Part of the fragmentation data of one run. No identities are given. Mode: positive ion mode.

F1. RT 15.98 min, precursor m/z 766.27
mz,intensity
85.14,1
85.14,2
85.25,2
146.85,1
173.54,4
230.48,5
243.32,1
291.48,3
313.58,2
378.11,1
469.75,1
493.88,1
497.80,16
498.81,4
509.78,6
510.78,2
766.27,100

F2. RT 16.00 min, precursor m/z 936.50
mz,intensity
103.77,4
104.17,6
128.73,6
135.89,6
144.00,6
173.54,100
184.68,7
194.21,7
214.40,7
221.94,7
317.43,7
360.26,7
436.89,8
466.45,9
658.00,28
659.00,24
682.02,16
774.29,12
852.33,9
936.50,86

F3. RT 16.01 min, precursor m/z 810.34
mz,intensity
90.15,16
128.45,17
171.97,22
173.54,71
173.95,20
175.38,18
176.73,16
208.56,22
209.81,18
227.43,24
255.49,47
263.29,24
274.55,50
295.22,25
304.73,21
313.58,33
482.74,29
497.80,100
498.81,38
500.85,21
656.05,34
806.72,24

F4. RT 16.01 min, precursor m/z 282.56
mz,intensity
68.50,5
68.86,5
70.35,6
71.56,5
89.15,25
120.87,6
123.83,6
125.31,6
130.58,5
133.22,16
149.04,5
173.53,6
173.54,27
173.55,34
173.55,8
173.55,9
201.36,5
282.56,100
282.58,17

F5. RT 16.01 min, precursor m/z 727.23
mz,intensity
119.01,4
143.95,4
146.85,4
146.86,5
173.54,10
221.88,4
309.55,5
313.59,19
344.48,5
375.51,4
396.21,4
451.27,4
551.03,26
552.04,12
686.11,8
687.13,10
727.24,100
727.30,6

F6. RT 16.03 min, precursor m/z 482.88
mz,intensity
89.15,74
90.15,3
130.22,2
133.22,56
134.22,4
173.54,4
177.29,16
178.29,2
183.36,2
194.00,1
195.32,5
216.41,4
239.39,6
266.55,2
283.46,100
284.46,14
284.58,5
441.74,1
465.84,6
466.85,3
482.89,5
482.94,26

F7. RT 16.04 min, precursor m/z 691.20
mz,intensity
81.15,1
95.18,2
97.20,1
109.21,1
155.19,1
173.54,2
216.41,10
217.41,1
254.54,2
266.55,13
267.55,2
284.58,17
285.58,3
302.61,2
464.91,7
465.91,3
482.94,100
483.94,36
500.96,54
501.97,22
673.17,3
674.18,2

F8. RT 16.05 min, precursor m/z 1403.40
mz,intensity
173.54,6
173.55,3
522.97,2
713.20,95
714.21,100
715.21,10

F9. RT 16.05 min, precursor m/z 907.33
mz,intensity
146.85,9
148.52,8
168.30,7
173.52,7
173.53,35
173.55,39
176.61,9
224.59,9
235.37,9
249.16,10
249.43,9
254.68,11
275.15,12
284.51,9
305.49,9
327.75,10
442.29,11
556.29,9
597.79,10
713.20,70
714.21,100
772.12,25

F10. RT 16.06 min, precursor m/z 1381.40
mz,intensity
137.74,4
173.54,67
216.41,11
266.55,13
267.55,8
284.58,21
285.58,8
342.92,4
464.91,10
465.91,9
482.93,100
483.94,87
500.96,77
501.97,65
502.97,5
525.67,4
673.17,5
705.93,5
713.20,8
825.95,4
1192.38,4
1242.33,4

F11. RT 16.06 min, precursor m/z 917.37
mz,intensity
136.50,2
146.84,3
146.85,3
148.86,3
153.24,2
173.54,4
176.56,2
186.00,2
257.91,3
309.59,9
311.52,3
535.94,3
544.97,4
545.98,3
630.78,3
713.21,56
714.21,100
717.18,15
718.18,15
736.21,5
893.10,3
917.66,3

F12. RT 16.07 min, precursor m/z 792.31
mz,intensity
88.03,2
88.04,2
88.15,1
88.15,2
149.44,1
173.54,9
173.55,2
179.85,1
220.98,1
240.19,1
287.42,1
313.58,3
319.54,2
331.90,1
352.99,1
392.47,1
460.55,1
462.59,1
495.78,13
496.79,3
537.84,4
792.31,100

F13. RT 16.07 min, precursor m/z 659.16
mz,intensity
82.20,5
83.81,5
87.13,8
89.15,100
90.41,5
101.16,5
104.06,5
119.04,5
133.22,90
160.12,5
165.42,5
173.54,58
177.29,33
196.88,5
221.36,11
252.45,5
258.38,4
313.58,6
342.41,5
459.74,80
460.74,15
659.16,50

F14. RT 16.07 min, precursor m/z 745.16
mz,intensity
83.17,7
95.18,6
101.16,5
109.21,5
139.21,6
146.83,4
146.85,5
146.86,4
157.24,9
171.27,5
173.54,7
175.27,7
189.30,14
213.32,7
245.38,46
281.42,5
313.59,100
314.59,22
483.85,50
484.86,16
519.88,43
539.83,7

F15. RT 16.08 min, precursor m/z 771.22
mz,intensity
112.94,2
136.84,3
141.31,3
142.30,2
144.05,2
151.92,2
159.12,5
168.66,3
173.54,18
193.36,3
210.96,3
227.18,11
250.38,3
262.94,3
313.58,6
314.59,3
515.62,6
583.83,25
713.20,100
714.21,55
762.87,3
771.31,11

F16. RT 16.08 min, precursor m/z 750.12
mz,intensity
130.68,3
134.86,3
141.18,3
149.13,4
173.26,3
173.39,4
173.54,14
173.55,14
191.68,3
195.29,3
211.30,19
221.63,3
264.99,4
285.41,8
313.58,7
322.78,4
340.16,3
349.49,4
523.88,100
524.88,34
750.12,27
750.24,22

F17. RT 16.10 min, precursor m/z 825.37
mz,intensity
95.18,10
109.21,9
173.54,25
173.55,18
188.71,6
251.49,12
313.58,100
314.59,32
325.60,54
326.60,18
495.78,10
539.82,16
551.84,7
552.84,8
564.06,50
565.07,41
644.33,7
720.47,7
758.11,16
768.12,13
790.30,8
825.38,23

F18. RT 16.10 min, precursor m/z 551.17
mz,intensity
76.15,1
113.09,1
127.95,2
136.38,2
169.38,2
170.81,2
173.54,9
173.55,1
250.70,1
282.56,33
287.81,2
295.60,47
296.59,34
298.64,3
313.63,36
335.81,2
369.51,2
372.02,2
380.37,2
505.85,3
534.07,2
551.17,100

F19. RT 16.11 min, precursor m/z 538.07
mz,intensity
173.54,1
281.57,37
282.56,100
283.56,19
299.60,37
300.61,8
538.07,41

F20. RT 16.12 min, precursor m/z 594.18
mz,intensity
173.54,3
173.55,1
282.56,1
283.54,2
309.63,32
310.62,100
311.62,22
327.66,26
328.67,7
594.19,30

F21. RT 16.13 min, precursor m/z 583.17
mz,intensity
155.26,2
173.54,4
251.45,2
281.57,38
282.56,100
283.51,3
283.56,19
299.60,42
300.61,10
520.04,2
538.07,63
539.07,37

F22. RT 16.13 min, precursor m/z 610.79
mz,intensity
91.15,12
149.19,8
167.22,7
221.30,18
239.33,20
281.33,8
281.57,11
282.56,35
285.29,25
299.36,20
299.60,14
309.63,8
310.62,27
327.66,12
355.42,100
356.42,27
373.45,5
415.45,6
419.41,9
538.07,8
566.13,49
610.79,20

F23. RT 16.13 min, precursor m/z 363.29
mz,intensity
69.76,2
71.16,2
79.76,2
89.15,10
91.07,100
107.18,2
107.76,2
120.51,2
133.22,7
140.75,2
149.80,2
151.25,5
159.12,46
173.54,2
173.55,4
195.32,10
200.19,2
205.93,2
227.18,24
351.33,2

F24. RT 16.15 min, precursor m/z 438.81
mz,intensity
71.16,1
89.15,50
90.15,1
91.07,1
130.22,2
133.22,41
134.22,2
151.25,4
173.54,3
173.55,3
177.29,6
183.36,1
195.32,4
239.39,100
240.39,7
357.50,30
398.57,2
421.77,4
422.77,1

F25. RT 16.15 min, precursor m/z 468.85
mz,intensity
81.35,1
89.15,69
90.15,2
97.71,1
118.00,1
130.22,2
133.22,46
146.84,2
146.85,3
151.25,1
173.54,3
177.29,16
195.32,4
200.55,1
209.56,1
239.39,11
283.46,100
284.46,11
390.42,1
451.81,8
452.81,3
468.85,5

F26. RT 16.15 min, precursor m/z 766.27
mz,intensity
85.14,1
85.14,2
85.25,1
173.54,1
173.55,1
230.48,3
291.48,2
313.58,1
497.80,14
498.81,4
509.78,5
510.78,1
766.27,100

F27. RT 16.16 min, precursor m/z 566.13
mz,intensity
91.07,23
159.12,34
173.54,10
227.18,86
281.57,28
282.56,88
282.58,31
283.56,85
284.57,8
295.23,6
299.60,25
300.61,30
309.63,24
310.62,77
310.64,32
311.62,100
312.63,14
327.66,27
328.67,35
363.29,14
431.34,5
549.10,4

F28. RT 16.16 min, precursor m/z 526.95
mz,intensity
87.13,4
89.15,80
90.15,5
130.22,3
131.20,2
133.22,81
134.22,6
146.84,2
146.85,2
173.55,3
177.29,24
178.29,2
195.32,2
221.36,4
239.39,4
283.46,5
327.53,100
328.53,20
386.02,1
509.91,5
510.91,2
526.95,16

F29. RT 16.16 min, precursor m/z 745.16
mz,intensity
83.17,8
95.18,6
101.16,5
111.19,5
157.24,7
173.54,16
189.30,12
207.31,5
213.32,8
245.38,34
281.42,6
311.57,45
312.57,12
313.59,100
314.59,21
483.85,42
484.86,18
519.88,88
539.83,6
548.02,16
549.02,8
705.17,25

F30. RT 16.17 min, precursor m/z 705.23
mz,intensity
89.15,3
95.18,4
173.54,8
173.55,8
227.18,3
244.47,11
266.55,13
267.55,5
284.58,20
285.58,6
302.60,3
313.58,3
492.97,10
510.99,100
511.04,2
512.00,40
529.02,53
530.03,22
687.20,6
688.21,3
705.17,22
705.24,5

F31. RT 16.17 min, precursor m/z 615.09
mz,intensity
87.13,6
89.15,100
90.15,4
109.21,4
130.22,6
133.22,87
134.22,5
146.85,4
146.85,4
173.54,5
177.29,27
217.14,13
221.36,7
227.18,6
341.61,8
358.43,4
371.60,4
415.67,96
416.67,22
574.10,5
598.05,7
615.09,53

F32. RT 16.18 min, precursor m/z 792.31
mz,intensity
126.46,14
126.59,14
128.84,12
162.76,14
173.54,100
173.55,44
192.55,15
195.27,17
219.46,15
220.35,13
230.47,22
258.54,30
339.63,16
433.95,15
449.07,15
453.39,14
487.93,18
497.80,22
511.79,69
523.84,59
561.50,17
570.62,17

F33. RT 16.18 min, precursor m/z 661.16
mz,intensity
95.18,4
97.20,2
109.21,2
133.22,2
173.54,7
173.55,5
200.40,16
201.40,2
241.47,2
266.55,14
267.55,2
284.58,26
285.58,5
302.61,7
448.90,5
466.92,100
467.93,34
484.95,69
485.96,23
643.13,8
644.14,3
661.16,4

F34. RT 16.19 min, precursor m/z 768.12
mz,intensity
85.37,2
173.54,4
230.48,1
313.58,2
329.36,1
468.84,1
497.80,15
498.81,5
499.81,1
511.80,8
512.80,3
583.83,4
584.84,1
606.08,1
768.12,10
768.29,100

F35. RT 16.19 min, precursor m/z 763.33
mz,intensity
146.85,5
146.86,4
173.54,7
194.97,4
217.41,4
219.14,8
227.18,11
235.44,5
258.49,5
309.55,28
310.55,7
313.58,100
314.59,25
413.15,5
548.01,22
549.02,9
566.03,5
627.89,7
696.20,4
722.18,30
723.19,31
763.35,7

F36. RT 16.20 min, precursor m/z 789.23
mz,intensity
146.85,2
161.14,3
173.54,5
286.46,2
292.75,1
313.58,5
329.38,1
339.63,2
431.73,1
563.95,2
565.02,2
574.06,2
592.08,6
643.78,1
703.15,7
704.16,4
705.17,2
721.18,100
722.18,60
730.20,1
749.24,16
789.23,3

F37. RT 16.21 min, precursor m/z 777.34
mz,intensity
89.15,16
122.33,10
130.90,11
133.22,13
144.18,11
147.82,13
173.53,14
173.54,100
173.55,29
173.62,12
197.55,12
204.10,13
223.77,12
285.07,14
313.58,28
353.78,14
355.42,15
361.82,16
417.60,16
551.90,31
558.31,18
564.47,15

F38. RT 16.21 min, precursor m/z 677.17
mz,intensity
81.15,2
83.17,1
95.18,2
97.20,2
109.21,2
173.54,1
216.41,11
217.41,1
254.54,2
266.55,17
267.55,3
284.58,20
285.58,4
302.61,1
464.91,8
465.91,3
482.94,100
483.94,37
500.96,59
501.97,23
659.14,6
660.15,3

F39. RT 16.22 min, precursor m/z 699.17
mz,intensity
173.55,2
522.90,1
522.92,1
522.97,31
523.98,12
565.02,1
664.14,1
699.04,1
699.07,1
699.10,1
699.18,100

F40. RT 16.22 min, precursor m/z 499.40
mz,intensity
91.07,56
120.48,1
133.22,1
146.83,1
146.85,1
157.48,1
159.12,52
160.13,1
173.20,1
173.54,2
227.18,100
228.18,4
283.46,1
284.46,2
291.35,1
295.23,6
326.65,1
363.29,8
418.21,1

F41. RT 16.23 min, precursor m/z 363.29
mz,intensity
76.54,1
77.95,1
89.15,8
91.07,100
92.07,2
100.44,1
102.87,1
105.34,1
133.22,4
151.25,3
158.93,1
159.12,53
173.41,1
173.54,4
173.55,2
175.77,1
195.32,7
224.04,1
227.18,25
254.75,2

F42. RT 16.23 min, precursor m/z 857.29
mz,intensity
161.14,3
173.54,15
221.22,2
230.91,1
234.81,2
248.87,1
249.30,1
264.02,2
313.58,3
346.61,3
509.74,2
548.41,2
661.10,3
703.15,6
704.15,7
721.18,87
722.18,100
744.19,2
745.94,2
790.24,2
812.24,4
857.43,4

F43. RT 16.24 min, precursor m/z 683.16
mz,intensity
111.48,1
136.48,1
146.84,2
146.84,1
146.85,1
173.55,2
217.14,1
227.18,2
318.61,1
343.21,1
367.63,1
489.41,1
506.96,29
507.96,11
533.91,2
607.36,1
625.88,2
646.11,2
648.13,13
666.12,1
683.16,100
683.30,2

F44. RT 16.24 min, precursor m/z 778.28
mz,intensity
107.11,2
126.85,3
126.87,2
147.03,3
160.57,3
173.54,21
177.84,3
286.49,4
290.00,3
321.64,3
335.17,3
389.90,3
406.87,3
430.26,4
497.80,8
690.99,4
703.15,7
721.18,100
778.29,50
778.35,5

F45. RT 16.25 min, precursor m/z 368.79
mz,intensity
91.07,1
101.16,1
151.85,1
164.95,1
173.54,7
176.90,1
187.20,1
237.15,1
324.65,34
338.25,1
368.79,100
368.82,1

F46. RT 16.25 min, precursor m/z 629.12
mz,intensity
89.15,22
109.55,11
133.22,15
173.55,71
177.59,11
214.95,12
233.38,12
268.39,11
280.06,11
283.54,42
297.57,12
313.58,13
319.54,100
320.55,19
359.12,11
375.62,28
376.63,17
586.12,42
587.12,15
629.06,13

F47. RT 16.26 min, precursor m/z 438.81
mz,intensity
89.15,75
90.15,8
133.22,46
134.22,14
146.84,4
146.84,6
146.85,5
151.25,7
152.99,4
173.54,5
173.55,5
177.29,10
195.32,7
239.39,100
240.39,43
254.68,4
273.51,5
357.50,75
358.51,22
399.57,30
407.00,4
423.75,9

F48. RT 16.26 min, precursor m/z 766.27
mz,intensity
85.14,1
85.14,2
85.25,1
173.54,2
173.55,2
230.48,1
291.48,4
497.80,16
498.81,5
509.78,6
510.78,1
604.06,1
766.27,100

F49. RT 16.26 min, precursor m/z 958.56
mz,intensity
106.62,7
106.62,7
173.53,8
173.54,37
173.56,7
196.60,5
201.52,5
204.12,5
306.61,4
307.57,7
309.59,12
313.58,7
443.78,4
659.96,5
660.02,29
661.02,20
702.07,15
703.07,9
796.35,10
849.08,5
884.07,5
958.56,100

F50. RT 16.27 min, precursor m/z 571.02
mz,intensity
87.13,5
89.15,94
90.15,3
121.97,2
130.22,12
133.22,89
134.11,2
134.22,5
154.96,3
173.55,4
177.29,30
178.29,3
204.34,3
221.36,6
223.35,6
283.46,5
327.53,6
371.60,100
372.60,22
540.08,5
553.98,4
571.02,22

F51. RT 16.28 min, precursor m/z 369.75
mz,intensity
71.16,2
81.99,2
86.18,2
89.84,2
95.18,2
97.20,2
146.84,2
146.86,3
148.49,2
158.44,2
173.54,3
173.55,2
213.79,2
298.14,2
324.65,100
325.65,20
369.59,2
369.63,5
369.66,43
369.69,4
369.75,78
369.79,89

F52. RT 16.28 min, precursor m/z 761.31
mz,intensity
125.22,1
161.14,2
173.54,3
173.55,1
217.14,2
227.18,2
251.45,3
313.58,11
314.59,2
325.56,3
353.25,1
421.30,1
544.97,1
564.03,19
565.03,10
625.88,4
661.10,1
703.15,5
721.18,100

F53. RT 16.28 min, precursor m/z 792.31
mz,intensity
88.03,2
88.04,2
88.15,1
88.15,1
110.00,1
134.24,1
170.89,1
173.54,15
195.26,1
212.66,1
282.94,1
291.48,2
313.58,2
509.78,10
510.78,3
523.84,8
524.85,3
724.19,2
730.51,1
792.31,100

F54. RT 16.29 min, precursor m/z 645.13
mz,intensity
87.13,6
89.15,100
90.33,6
91.07,12
93.81,6
133.22,86
146.83,7
146.84,8
146.85,9
159.12,12
162.28,6
173.54,11
177.29,23
227.18,21
333.53,9
379.59,7
415.66,12
459.74,84
460.74,16
502.99,8
628.09,12
645.13,54

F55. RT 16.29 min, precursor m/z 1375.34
mz,intensity
130.02,4
130.44,5
152.47,4
170.63,5
172.11,5
173.49,5
173.54,82
188.72,5
250.74,6
348.86,5
521.19,6
522.97,28
523.97,19
681.86,7
699.11,4
699.17,100
700.18,97
735.76,7
1128.94,8

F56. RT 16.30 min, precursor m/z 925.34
mz,intensity
149.17,2
173.54,13
173.55,24
275.01,2
386.94,2
460.11,2
563.61,2
634.60,2
702.76,2
703.15,3
704.15,3
721.11,4
721.18,67
722.18,100
726.15,2
743.18,3
789.24,2
790.24,4
858.30,2
898.37,2
908.60,2
925.53,4

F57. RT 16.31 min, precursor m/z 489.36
mz,intensity
74.21,6
81.03,66
81.55,7
86.71,7
89.15,9
91.07,64
99.10,6
107.18,6
115.67,7
133.22,10
158.15,6
159.12,69
173.54,11
173.55,22
217.14,100
220.81,6
227.18,88
295.23,9
328.58,14
353.25,15
453.93,6
489.75,7

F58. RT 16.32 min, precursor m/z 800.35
mz,intensity
88.93,2
88.93,3
89.04,2
144.70,2
148.72,2
166.13,2
167.50,2
173.55,27
232.35,2
260.73,3
266.23,5
312.08,3
325.56,4
411.14,2
475.22,3
497.80,13
498.81,5
543.85,6
544.86,4
755.16,3
800.35,100
800.43,3

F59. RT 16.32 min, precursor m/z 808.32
mz,intensity
109.37,4
122.88,4
127.23,4
135.45,4
136.65,4
137.38,6
145.04,5
145.90,4
147.58,4
173.54,33
173.55,34
177.30,5
178.84,5
196.52,5
249.89,6
313.58,6
333.53,11
354.59,7
463.89,7
497.80,25
617.46,7
808.33,100

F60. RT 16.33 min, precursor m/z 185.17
mz,intensity
57.99,4
61.99,11
62.99,8
63.83,4
83.91,4
99.06,8
100.07,4
117.09,37
118.10,57
121.08,34
122.09,8
140.13,98
141.14,100
142.12,4
144.12,52
145.13,19
173.54,36
181.19,6
182.20,7
185.17,14
185.19,5
185.31,6

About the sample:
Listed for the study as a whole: Synechococcus, environmental samples
Instrument: Orbitrap ID-X
Study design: Interlaboratory comparison of LC-MS analysis of marine dissolved organic matter and algal extracts. Samples include algal extracts (A), a mixture (M), and dilutions/mixtures thereof, with blanks and QC mixes measured in triplicate in positive mode.
Sample: extract: PPL solid-phase extraction; method: Orbitrap ID-X, positive mode, MS2; material: algal extract
Study: DOM Interlab-LCMS 2021 - lab13
Tags: DOM, Interlab study
